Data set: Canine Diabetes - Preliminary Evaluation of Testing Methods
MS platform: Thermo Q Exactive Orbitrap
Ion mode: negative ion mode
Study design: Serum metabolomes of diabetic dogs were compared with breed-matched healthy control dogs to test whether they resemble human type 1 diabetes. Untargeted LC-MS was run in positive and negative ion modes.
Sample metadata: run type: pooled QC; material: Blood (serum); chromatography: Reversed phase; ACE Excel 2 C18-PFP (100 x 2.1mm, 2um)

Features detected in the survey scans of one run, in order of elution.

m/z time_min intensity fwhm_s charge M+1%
93.0075 10.07 1.2e5 13 - -
89.0241 10.07 3.7e5 82 - -
395.1628 10.07 3.5e5 2 1 22
353.1216 10.07 1.1e5 2 1 21
242.9433 10.08 4.8e5 25 - -
178.0509 10.08 1.6e5 2 1 13
180.8996 10.08 1.1e5 25 - -
361.1403 10.08 1.0e5 2 1 23
164.9272 10.09 5.1e5 25 - -
205.0505 10.09 1.2e5 2 1 11
257.1394 10.09 4.3e5 2 1 14
96.9693 10.11 3.7e5 25 - -
164.9570 10.12 1.1e5 25 - -
239.1289 10.12 9.5e4 2 1 16
257.0795 10.14 7.7e5 2 1 14
319.0498 10.14 1.4e5 2 1 18
167.0350 10.14 1.0e5 3 - -
218.0822 10.14 9.8e4 2 1 14
92.0250 10.14 1.4e5 8 - -
227.1288 10.15 2.2e5 3 1 13
273.1343 10.15 5.7e5 2 1 14
309.1012 10.16 1.3e5 6 - -
146.9386 10.16 4.1e5 42 - -
515.2858 10.17 9.8e4 2 1 32
93.0075 10.18 1.2e5 7 - -
183.1026 10.18 1.8e5 4 1 11
488.1923 10.18 1.2e5 2 1 29
367.1298 10.18 9.5e4 2 1 20
352.0859 10.19 2.2e5 5 1 20
313.1654 10.19 1.8e5 2 1 19
269.1391 10.19 1.6e5 2 1 17
271.1549 10.19 1.3e5 2 1 16
457.1003 10.19 1.0e5 2 1 18
395.1297 10.19 2.4e5 2 1 17
305.1604 10.19 1.4e5 2 1 16
359.0794 10.19 1.1e5 2 1 17
389.1129 10.19 4.0e5 2 1 18
317.1133 10.19 2.1e5 2 1 20
227.0383 10.20 4.7e5 5 1 11
285.1344 10.20 2.0e5 2 1 16
